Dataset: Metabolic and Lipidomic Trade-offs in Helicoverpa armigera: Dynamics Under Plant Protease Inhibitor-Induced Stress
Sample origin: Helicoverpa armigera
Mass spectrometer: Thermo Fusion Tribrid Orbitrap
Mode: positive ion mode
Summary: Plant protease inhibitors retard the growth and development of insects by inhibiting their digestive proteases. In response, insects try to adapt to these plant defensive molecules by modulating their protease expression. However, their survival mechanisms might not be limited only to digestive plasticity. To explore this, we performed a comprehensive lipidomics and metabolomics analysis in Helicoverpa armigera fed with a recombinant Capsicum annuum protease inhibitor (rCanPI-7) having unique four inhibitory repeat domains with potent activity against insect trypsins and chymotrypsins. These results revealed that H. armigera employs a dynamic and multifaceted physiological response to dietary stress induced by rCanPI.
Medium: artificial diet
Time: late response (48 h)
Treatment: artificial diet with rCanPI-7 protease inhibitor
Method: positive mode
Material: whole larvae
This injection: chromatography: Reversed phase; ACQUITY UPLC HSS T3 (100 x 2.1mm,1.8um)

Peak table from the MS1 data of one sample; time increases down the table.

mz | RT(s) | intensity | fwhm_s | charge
980.563 | 784 | 1.2e5 | 13 | -
858.670 | 784 | 9.3e4 | 17 | -
671.559 | 786 | 9.1e5 | 15 | 1
640.624 | 786 | 8.9e5 | 15 | 1
610.614 | 786 | 4.3e5 | 15 | 1
783.637 | 786 | 3.7e5 | 19 | 1
1056.674 | 786 | 3.2e5 | 13 | 1
892.761 | 786 | 2.4e5 | 23 | 1
957.788 | 786 | 2.3e5 | 23 | 1
1030.658 | 786 | 1.7e5 | 15 | 1
552.572 | 786 | 1.6e5 | 17 | -
692.655 | 786 | 1.3e5 | 9 | -
684.651 | 786 | 1.3e5 | 11 | -
858.719 | 788 | 8.1e5 | 23 | 1
661.538 | 788 | 5.7e5 | 17 | -
628.375 | 788 | 3.8e5 | 17 | 1
904.602 | 788 | 2.3e5 | 30 | 1
1061.629 | 788 | 1.9e5 | 13 | 1
826.650 | 788 | 1.6e5 | 15 | -
662.607 | 788 | 1.5e5 | 15 | -
652.624 | 788 | 1.4e5 | 9 | -
927.727 | 788 | 1.2e5 | 19 | -
965.743 | 788 | 1.2e5 | 8 | -
1035.613 | 788 | 1.2e5 | 9 | 1
918.777 | 790 | 2.0e5 | 30 | -
837.656 | 790 | 9.6e4 | 9 | -
889.690 | 792 | 5.2e5 | 13 | 1
863.674 | 792 | 2.7e5 | 15 | 1
951.706 | 792 | 1.4e5 | 30 | -
628.588 | 792 | 9.6e4 | 10 | -
768.673 | 792 | 8.9e4 | 21 | -
776.617 | 794 | 8.1e5 | 28 | 1
744.593 | 794 | 8.0e5 | 11 | 1
654.603 | 794 | 5.9e5 | 15 | 1
829.652 | 794 | 5.8e5 | 36 | 1
824.615 | 794 | 4.3e5 | 17 | 1
795.636 | 794 | 4.0e5 | 13 | 1
789.645 | 794 | 3.5e5 | 19 | -
825.646 | 794 | 3.3e5 | 17 | -
659.558 | 794 | 2.9e5 | 11 | 1
644.596 | 794 | 2.8e5 | 13 | 1
662.542 | 794 | 2.7e5 | 19 | -
677.548 | 794 | 2.2e5 | 9 | -
931.680 | 794 | 1.8e5 | 10 | -
897.717 | 794 | 1.7e5 | 19 | -
925.747 | 794 | 1.3e5 | 28 | -
924.735 | 794 | 1.2e5 | 21 | -
874.693 | 794 | 1.1e5 | 8 | -
566.889 | 794 | 1.0e5 | 32 | -
1189.761 | 794 | 9.1e4 | 23 | -
672.593 | 796 | 1.1e6 | 11 | 1
703.563 | 796 | 3.9e5 | 8 | -
788.661 | 796 | 3.1e5 | 19 | -
446.120 | 796 | 2.7e5 | 97 | -
406.329 | 796 | 2.2e5 | 30 | -
738.661 | 796 | 2.1e5 | 11 | -
650.645 | 796 | 2.1e5 | 13 | 1
391.284 | 796 | 1.6e5 | 58 | -
707.492 | 796 | 1.6e5 | 11 | -
685.436 | 796 | 1.5e5 | 8 | -
305.269 | 796 | 1.4e5 | 120 | -
570.458 | 796 | 1.4e5 | 58 | -
820.703 | 796 | 1.3e5 | 21 | -
365.105 | 796 | 1.2e5 | 40 | -
794.688 | 796 | 1.1e5 | 13 | -
805.556 | 796 | 8.9e4 | 17 | -
682.599 | 798 | 1.1e6 | 13 | 1
885.716 | 798 | 8.9e5 | 15 | 1
648.430 | 798 | 6.7e5 | 9 | -
786.637 | 798 | 6.5e5 | 23 | -
959.803 | 798 | 4.3e5 | 26 | 1
807.636 | 798 | 3.8e5 | 15 | 1
856.740 | 798 | 1.8e5 | 13 | 1
789.653 | 798 | 1.7e5 | 24 | -
482.405 | 798 | 1.4e5 | 45 | -
929.720 | 798 | 1.4e5 | 9 | -
465.143 | 798 | 1.3e5 | 61 | -
724.625 | 798 | 1.2e5 | 9 | -
866.666 | 798 | 1.2e5 | 23 | -
745.559 | 798 | 1.1e5 | 13 | -
338.342 | 799 | 6.7e5 | 113 | 1
898.750 | 799 | 4.2e5 | 13 | 1
835.601 | 799 | 4.1e5 | 7 | -
708.615 | 799 | 4.1e5 | 13 | 1
846.719 | 799 | 3.6e5 | 13 | 1
666.640 | 799 | 3.5e5 | 13 | 1
895.729 | 799 | 3.2e5 | 8 | -
961.823 | 799 | 2.7e5 | 11 | -
953.721 | 799 | 2.5e5 | 15 | 1
927.705 | 799 | 2.5e5 | 15 | 1
680.619 | 799 | 2.3e5 | 13 | 1
467.302 | 799 | 1.8e5 | 45 | -
676.660 | 799 | 1.5e5 | 11 | -
646.613 | 799 | 1.4e5 | 19 | -
919.779 | 799 | 1.3e5 | 30 | -
429.373 | 799 | 1.3e5 | 28 | -
648.629 | 799 | 1.3e5 | 15 | -
512.416 | 799 | 1.2e5 | 21 | -
312.165 | 799 | 1.2e5 | 23 | -
942.774 | 799 | 1.2e5 | 23 | -
279.159 | 799 | 1.1e5 | 28 | -
650.609 | 799 | 7.8e4 | 23 | -
669.658 | 799 | 7.7e4 | 13 | -
879.745 | 801 | 7.0e5 | 17 | -
812.656 | 801 | 6.9e5 | 13 | 1
808.704 | 801 | 4.7e5 | 11 | 1
853.729 | 801 | 4.2e5 | 13 | 1
877.690 | 801 | 4.1e5 | 15 | 1
839.675 | 801 | 3.1e5 | 23 | -
670.598 | 801 | 2.0e5 | 13 | 1
705.518 | 801 | 1.7e5 | 15 | -
894.776 | 801 | 1.5e5 | 11 | -
716.523 | 801 | 9.4e4 | 34 | -
797.646 | 801 | 9.4e4 | 17 | -
698.666 | 801 | 7.0e4 | 11 | -
715.547 | 803 | 8.7e5 | 13 | 1
832.241 | 803 | 6.2e5 | 11 | 1
341.305 | 803 | 4.3e5 | 9 | -
663.532 | 803 | 2.4e5 | 9 | -
384.347 | 803 | 2.3e5 | 61 | -
958.809 | 803 | 1.6e5 | 17 | -
843.709 | 803 | 1.5e5 | 11 | 1
636.630 | 803 | 1.4e5 | 11 | -
919.508 | 803 | 1.3e5 | 11 | -
874.787 | 803 | 1.2e5 | 11 | -
445.288 | 803 | 1.0e5 | 42 | -
668.620 | 805 | 1.1e6 | 11 | 1
828.649 | 805 | 9.2e5 | 38 | -
1032.674 | 805 | 2.9e5 | 13 | 1
1058.689 | 805 | 2.6e5 | 11 | 1
920.792 | 805 | 2.3e5 | 23 | 1
784.539 | 805 | 1.5e5 | 13 | -
1063.644 | 805 | 1.5e5 | 13 | -
881.666 | 805 | 1.5e5 | 11 | 1
772.275 | 805 | 1.3e5 | 9 | 1
856.704 | 805 | 1.3e5 | 17 | -
722.630 | 805 | 8.1e4 | 13 | -
802.670 | 807 | 6.6e5 | 11 | -
673.575 | 807 | 2.7e5 | 10 | 1
696.615 | 807 | 2.0e5 | 9 | -
773.506 | 807 | 7.0e4 | 10 | -
723.632 | 807 | 6.4e4 | 11 | -
883.722 | 809 | 4.5e5 | 10 | -
912.820 | 809 | 3.4e5 | 11 | 1
985.710 | 809 | 1.7e5 | 10 | 1
533.341 | 809 | 1.6e5 | 13 | -
720.688 | 809 | 8.6e4 | 8 | -
658.510 | 809 | 5.5e4 | 15 | -
228.444 | 809 | 5.1e4 | 8 | -
599.504 | 809 | 4.5e4 | 10 | -
933.695 | 811 | 1.1e6 | 11 | 1
694.635 | 811 | 9.2e5 | 11 | 1
775.669 | 811 | 8.1e5 | 21 | 1
848.735 | 811 | 5.9e5 | 22 | 1
772.682 | 811 | 1.9e5 | 8 | -
822.719 | 811 | 1.8e5 | 15 | -
926.781 | 811 | 1.7e5 | 26 | -
1050.846 | 811 | 1.7e5 | 11 | 1
907.680 | 811 | 1.7e5 | 25 | 1
638.646 | 811 | 1.7e5 | 10 | -
228.190 | 811 | 1.4e5 | 13 | -
954.789 | 811 | 1.3e5 | 23 | -
769.611 | 811 | 1.2e5 | 8 | -
953.794 | 811 | 1.1e5 | 10 | -
228.193 | 811 | 8.8e4 | 19 | -
228.440 | 811 | 8.6e4 | 10 | -
748.645 | 811 | 7.0e4 | 11 | -
764.656 | 813 | 8.7e5 | 10 | 1
689.570 | 813 | 2.4e5 | 13 | 1
829.680 | 813 | 2.0e5 | 21 | -
927.783 | 813 | 1.7e5 | 13 | -
297.242 | 813 | 1.2e5 | 46 | -
813.681 | 813 | 6.9e4 | 15 | -
600.469 | 813 | 6.1e4 | 8 | -
796.704 | 813 | 5.9e4 | 9 | -
452.395 | 813 | 5.9e4 | 24 | -
721.578 | 815 | 2.2e5 | 11 | 1
858.755 | 815 | 1.6e5 | 15 | 1
810.719 | 815 | 1.5e5 | 13 | 1
832.740 | 815 | 1.4e5 | 15 | 1
804.688 | 815 | 1.3e5 | 11 | -
652.625 | 815 | 1.1e5 | 13 | -
362.926 | 815 | 9.6e4 | 34 | -
740.677 | 815 | 8.9e4 | 9 | -
895.681 | 815 | 6.3e4 | 9 | -
352.897 | 815 | 5.4e4 | 15 | -
900.766 | 816 | 9.6e5 | 21 | 1
879.706 | 816 | 8.8e5 | 15 | 1
710.630 | 816 | 4.1e5 | 17 | 1
855.744 | 816 | 3.1e5 | 15 | 1
610.577 | 816 | 1.7e5 | 21 | 1
651.648 | 816 | 1.1e5 | 7 | -
776.645 | 816 | 9.6e4 | 18 | -
420.885 | 816 | 7.7e4 | 17 | -
966.787 | 816 | 7.1e4 | 17 | 1
299.258 | 816 | 5.3e4 | 13 | -
736.646 | 818 | 3.0e5 | 16 | 1
905.722 | 818 | 2.4e5 | 13 | 1
636.592 | 818 | 1.4e5 | 11 | -
853.690 | 818 | 1.3e5 | 26 | -
784.682 | 820 | 2.4e5 | 11 | 1
937.823 | 820 | 2.3e5 | 28 | -
700.624 | 820 | 2.3e5 | 11 | -
809.652 | 820 | 2.0e5 | 16 | 1
496.421 | 820 | 5.9e4 | 17 | -
1002.871 | 820 | 4.4e4 | 13 | -
774.638 | 822 | 6.7e5 | 20 | -
652.661 | 822 | 5.1e5 | 13 | 1
838.631 | 822 | 4.7e5 | 22 | 1
841.690 | 822 | 4.5e5 | 27 | 1
906.260 | 822 | 3.0e5 | 13 | 1
810.698 | 822 | 2.4e5 | 15 | 1
832.703 | 822 | 2.3e5 | 22 | -
883.681 | 822 | 2.0e5 | 13 | 1
430.914 | 822 | 1.8e5 | 37 | -
792.640 | 822 | 1.7e5 | 20 | -
956.805 | 822 | 1.6e5 | 16 | -
698.630 | 822 | 1.3e5 | 15 | -
846.293 | 822 | 1.0e5 | 11 | -
498.902 | 822 | 8.5e4 | 31 | -
765.619 | 822 | 8.1e4 | 18 | -
856.680 | 822 | 6.0e4 | 13 | -
845.724 | 824 | 3.1e5 | 13 | 1
889.690 | 824 | 1.9e5 | 13 | -
708.651 | 824 | 1.6e5 | 9 | -
847.294 | 824 | 1.0e5 | 7 | -
226.952 | 824 | 9.7e4 | 17 | -
624.593 | 824 | 9.0e4 | 21 | -
782.645 | 826 | 8.7e5 | 11 | 1
914.835 | 826 | 5.6e5 | 9 | -
888.817 | 826 | 4.3e5 | 13 | -
814.692 | 826 | 3.3e5 | 11 | 1
961.708 | 826 | 2.8e5 | 14 | 1
1026.845 | 826 | 2.1e5 | 15 | 1
977.695 | 826 | 1.2e5 | 18 | -
907.622 | 826 | 1.1e5 | 15 | -
951.680 | 826 | 9.3e4 | 13 | -
489.816 | 826 | 9.1e4 | 44 | -
269.211 | 826 | 6.6e4 | 27 | -
935.711 | 827 | 1.0e6 | 18 | 1
909.696 | 827 | 7.9e5 | 22 | 1
858.719 | 827 | 7.5e5 | 13 | 1
791.637 | 827 | 7.1e5 | 22 | -
940.798 | 827 | 4.9e5 | 11 | -
1052.861 | 827 | 3.7e5 | 13 | 1
899.761 | 827 | 3.5e5 | 9 | -
987.725 | 827 | 2.8e5 | 14 | 1
228.694 | 827 | 2.7e5 | 13 | -
915.715 | 827 | 2.4e5 | 11 | -
228.697 | 827 | 2.3e5 | 11 | -
670.635 | 827 | 2.2e5 | 11 | -
222.190 | 827 | 2.1e5 | 13 | -
438.379 | 827 | 1.9e5 | 9 | -
955.810 | 827 | 1.8e5 | 15 | -
228.944 | 827 | 1.7e5 | 13 | -
222.193 | 827 | 1.7e5 | 11 | -
724.646 | 827 | 1.6e5 | 15 | -
615.499 | 827 | 1.5e5 | 11 | -
284.331 | 827 | 1.5e5 | 32 | -
824.734 | 827 | 1.4e5 | 24 | -
584.473 | 827 | 1.4e5 | 9 | -
725.649 | 827 | 1.4e5 | 16 | -
228.948 | 827 | 1.3e5 | 11 | -
222.441 | 827 | 1.3e5 | 14 | -
909.260 | 827 | 1.1e5 | 11 | -
423.275 | 827 | 1.0e5 | 18 | -
853.729 | 827 | 1.0e5 | 9 | -
1188.754 | 827 | 7.9e4 | 13 | -
696.651 | 829 | 3.7e5 | 9 | -
750.661 | 829 | 3.5e5 | 16 | 1
812.697 | 829 | 3.5e5 | 13 | -
929.797 | 829 | 3.2e5 | 25 | -
638.608 | 829 | 2.6e5 | 13 | 1
914.697 | 829 | 1.9e5 | 11 | -
671.638 | 829 | 1.6e5 | 7 | -
957.807 | 829 | 1.2e5 | 11 | -
635.598 | 829 | 1.1e5 | 18 | -
511.829 | 829 | 1.1e5 | 22 | -
923.040 | 829 | 9.0e4 | 15 | -
963.843 | 829 | 7.9e4 | 25 | -
575.504 | 829 | 7.2e4 | 31 | -
1000.836 | 829 | 6.2e4 | 11 | -
888.726 | 831 | 7.4e5 | 7 | -
868.681 | 831 | 3.9e5 | 18 | -
866.725 | 831 | 3.2e5 | 11 | 1
713.551 | 831 | 1.8e5 | 9 | 1
203.163 | 831 | 1.7e5 | 9 | -
826.672 | 831 | 1.5e5 | 18 | 1
535.379 | 831 | 1.4e5 | 9 | -
577.426 | 831 | 1.3e5 | 9 | -
603.441 | 831 | 1.2e5 | 11 | -
868.786 | 831 | 1.1e5 | 25 | -
203.413 | 831 | 1.0e5 | 9 | -
429.089 | 831 | 8.1e4 | 24 | -
441.300 | 831 | 7.9e4 | 11 | -
696.687 | 831 | 7.4e4 | 18 | -
978.698 | 831 | 5.8e4 | 22 | -
850.751 | 833 | 1.1e6 | 14 | 1
802.692 | 833 | 4.0e5 | 20 | 1
197.081 | 833 | 3.2e5 | 11 | -
840.688 | 833 | 3.0e5 | 11 | -
833.585 | 833 | 2.9e5 | 9 | 1
766.671 | 833 | 2.7e5 | 7 | 1
890.824 | 833 | 2.5e5 | 11 | -
645.488 | 833 | 2.1e5 | 11 | -
814.695 | 833 | 2.0e5 | 11 | -
467.316 | 833 | 1.4e5 | 7 | -
822.635 | 833 | 1.2e5 | 27 | -
577.367 | 833 | 1.1e5 | 24 | -
860.771 | 833 | 9.2e4 | 16 | -
834.756 | 833 | 8.6e4 | 13 | -
523.379 | 833 | 8.5e4 | 11 | -
455.316 | 833 | 8.3e4 | 7 | -
712.646 | 835 | 1.1e6 | 14 | 1
882.736 | 835 | 8.7e5 | 11 | 1
881.722 | 835 | 6.2e5 | 14 | -
840.708 | 835 | 4.6e5 | 20 | 1
907.738 | 835 | 4.3e5 | 13 | 1
722.667 | 835 | 3.8e5 | 9 | 1
777.679 | 835 | 1.8e5 | 16 | -
831.696 | 835 | 1.7e5 | 16 | -
855.706 | 835 | 1.6e5 | 18 | -
897.696 | 835 | 1.4e5 | 14 | -
717.603 | 835 | 1.2e5 | 11 | -
865.651 | 835 | 1.2e5 | 23 | -
823.639 | 835 | 1.1e5 | 27 | -
740.714 | 835 | 7.7e4 | 9 | -
362.926 | 835 | 5.3e4 | 11 | -
738.662 | 836 | 8.9e5 | 14 | 1
928.797 | 836 | 3.8e5 | 31 | -
843.704 | 836 | 2.5e5 | 11 | 1
828.708 | 838 | 4.2e5 | 14 | 1
277.216 | 838 | 6.4e4 | 13 | -
621.394 | 838 | 5.9e4 | 16 | -
821.663 | 840 | 7.9e5 | 14 | 1
916.841 | 840 | 4.5e5 | 13 | 1
864.645 | 840 | 2.1e5 | 16 | -
980.279 | 840 | 1.9e5 | 9 | 1
786.698 | 840 | 1.4e5 | 14 | 1
738.677 | 840 | 6.3e4 | 12 | -
789.683 | 842 | 8.2e5 | 36 | -
890.834 | 842 | 7.7e5 | 18 | 1
916.851 | 842 | 6.5e5 | 14 | 1
937.728 | 842 | 6.3e5 | 18 | 1
963.723 | 842 | 4.2e5 | 14 | 1
812.714 | 842 | 3.1e5 | 14 | 1
989.739 | 842 | 2.8e5 | 16 | 1
1054.878 | 842 | 2.7e5 | 14 | 1
916.866 | 842 | 2.3e5 | 20 | -
957.825 | 842 | 2.1e5 | 18 | 1
953.697 | 842 | 1.8e5 | 12 | 1
801.684 | 842 | 1.4e5 | 18 | -
777.605 | 842 | 1.4e5 | 9 | -
885.696 | 842 | 1.4e5 | 22 | -
962.839 | 842 | 1.3e5 | 29 | -
496.421 | 842 | 1.2e5 | 23 | -
979.711 | 842 | 9.5e4 | 12 | -
229.452 | 842 | 9.5e4 | 16 | -
811.666 | 842 | 7.6e4 | 18 | -
762.603 | 842 | 7.0e4 | 12 | -
634.541 | 842 | 5.9e4 | 27 | -
911.711 | 844 | 9.0e5 | 22 | 1
854.725 | 844 | 6.6e5 | 16 | 1
873.755 | 844 | 6.0e5 | 12 | -
845.732 | 844 | 4.2e5 | 11 | -
848.682 | 844 | 4.0e5 | 16 | -
222.694 | 844 | 3.6e5 | 12 | -
319.284 | 844 | 3.4e5 | 102 | -
726.661 | 844 | 2.6e5 | 14 | 1
229.197 | 844 | 2.4e5 | 14 | -
617.515 | 844 | 2.4e5 | 11 | 1
891.717 | 844 | 2.1e5 | 12 | -
222.945 | 844 | 2.0e5 | 12 | -
222.697 | 844 | 2.0e5 | 14 | -
1029.863 | 844 | 2.0e5 | 16 | -
577.520 | 844 | 1.9e5 | 20 | -
229.201 | 844 | 1.7e5 | 14 | -
948.770 | 844 | 1.6e5 | 11 | -
229.448 | 844 | 1.5e5 | 16 | -
847.740 | 844 | 1.3e5 | 14 | -
591.499 | 844 | 1.3e5 | 23 | -
222.948 | 844 | 1.1e5 | 18 | -
994.824 | 844 | 1.1e5 | 18 | -
555.856 | 844 | 9.6e4 | 22 | -
752.677 | 845 | 9.4e5 | 14 | 1
852.768 | 845 | 5.1e5 | 14 | 1
947.768 | 845 | 1.6e5 | 23 | -
880.740 | 845 | 1.2e5 | 20 | -
874.787 | 845 | 1.1e5 | 22 | -
724.718 | 847 | 9.9e4 | 9 | -
755.676 | 847 | 8.4e4 | 9 | -
847.680 | 849 | 7.0e5 | 14 | -
915.685 | 849 | 1.3e5 | 9 | -
1032.918 | 849 | 1.0e5 | 11 | -
886.700 | 849 | 8.3e4 | 18 | -
223.687 | 849 | 5.0e4 | 7 | -
672.597 | 851 | 1.1e6 | 9 | 1
910.752 | 851 | 8.0e5 | 12 | 1
909.752 | 851 | 3.9e5 | 11 | -
809.666 | 851 | 2.7e5 | 7 | -
